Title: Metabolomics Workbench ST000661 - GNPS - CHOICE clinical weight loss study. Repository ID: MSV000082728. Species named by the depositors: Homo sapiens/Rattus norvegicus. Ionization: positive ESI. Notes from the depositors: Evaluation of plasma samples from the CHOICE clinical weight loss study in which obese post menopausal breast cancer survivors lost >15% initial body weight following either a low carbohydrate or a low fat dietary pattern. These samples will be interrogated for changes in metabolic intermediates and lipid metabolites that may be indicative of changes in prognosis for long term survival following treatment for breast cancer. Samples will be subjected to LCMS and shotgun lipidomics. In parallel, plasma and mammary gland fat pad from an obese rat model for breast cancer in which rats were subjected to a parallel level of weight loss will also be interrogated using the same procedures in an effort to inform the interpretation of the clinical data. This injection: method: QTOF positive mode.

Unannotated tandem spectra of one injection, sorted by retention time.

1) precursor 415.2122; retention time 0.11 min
peak 98.9759 2 | peak 116.9689 2 | peak 154.9297 2
peak 195.0377 3 | peak 214.9579 3 | peak 232.9816 4
peak 256.9654 37 | peak 274.9779 5 | peak 303.0936 6
peak 332.9260 4 | peak 355.0110 5 | peak 355.1103 5
peak 415.2097 100

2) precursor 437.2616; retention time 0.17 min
peak 195.0369 19 | peak 256.9651 100 | peak 272.9058 11
peak 316.9921 16 | peak 332.9230 4 | peak 335.9865 16
peak 376.9644 13 | peak 377.0671 9

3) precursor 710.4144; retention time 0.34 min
peak 89.0615 1 | peak 103.0400 2 | peak 133.0858 3
peak 177.1119 2 | peak 191.0920 1 | peak 235.1169 1
peak 361.0588 1 | peak 529.2026 1 | peak 591.1277 1
peak 592.1383 2 | peak 650.2415 1 | peak 651.1896 1
peak 665.2467 5 | peak 692.1519 3 | peak 692.2354 1
peak 693.2404 1 | peak 693.3904 14 | peak 710.4165 100

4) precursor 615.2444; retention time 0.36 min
peak 204.9673 4 | peak 269.0021 5 | peak 269.1241 3
peak 284.9717 6 | peak 286.9699 8 | peak 297.1248 4
peak 299.1392 8 | peak 301.1188 5 | peak 315.1342 10
peak 368.9810 4 | peak 369.0511 5 | peak 450.9773 8
peak 517.2248 4 | peak 524.2014 10 | peak 532.9894 13
peak 541.2668 3 | peak 597.2387 30 | peak 615.2379 100

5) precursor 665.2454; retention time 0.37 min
peak 136.9397 10 | peak 302.9486 17 | peak 315.1025 20
peak 315.1340 41 | peak 320.9176 10 | peak 333.1190 14
peak 443.1402 14 | peak 482.9272 14 | peak 485.1432 9
peak 529.2123 33 | peak 564.9296 17 | peak 566.9272 11
peak 587.2122 13 | peak 605.0565 10 | peak 605.2169 16
peak 629.2267 16 | peak 647.2318 24 | peak 665.2436 100

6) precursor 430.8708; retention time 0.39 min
peak 136.9404 93 | peak 234.9172 100 | peak 332.8948 65
peak 430.8737 7

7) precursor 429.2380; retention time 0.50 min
peak 116.9703 15 | peak 195.0346 37 | peak 234.9891 100
peak 235.0371 4 | peak 235.0675 14 | peak 235.0868 15
peak 268.9459 8 | peak 270.9505 8 | peak 309.0410 4
peak 329.0084 19 | peak 331.1584 4 | peak 354.9823 4
peak 368.9763 7 | peak 369.0005 78 | peak 369.1328 11
peak 371.0529 75 | peak 386.9868 4 | peak 429.2332 64

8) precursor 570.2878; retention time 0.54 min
peak 116.9688 16 | peak 195.0361 100 | peak 570.2857 70

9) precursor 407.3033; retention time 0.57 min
peak 302.1851 8 | peak 329.0758 6 | peak 346.0177 6
peak 347.0221 8 | peak 363.2257 5 | peak 376.2602 100
peak 390.1876 12 | peak 390.2725 27 | peak 407.3020 40

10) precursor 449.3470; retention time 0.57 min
peak 74.0977 7 | peak 74.1042 4 | peak 116.9678 3
peak 312.1762 11 | peak 337.0256 18 | peak 376.2583 35
peak 389.1713 27 | peak 393.0853 22 | peak 449.3484 100

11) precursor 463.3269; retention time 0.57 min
peak 88.0754 11 | peak 358.2492 8 | peak 376.2626 92
peak 376.2852 17 | peak 384.9654 12 | peak 421.9192 12
peak 444.9828 4 | peak 446.1247 17 | peak 463.3268 100

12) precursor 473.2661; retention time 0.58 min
peak 59.0635 19 | peak 59.0885 4 | peak 195.0347 20
peak 195.0443 3 | peak 195.0558 1 | peak 279.0925 11
peak 285.0302 5 | peak 353.1930 2 | peak 432.1779 8
peak 432.1961 4 | peak 473.2646 100
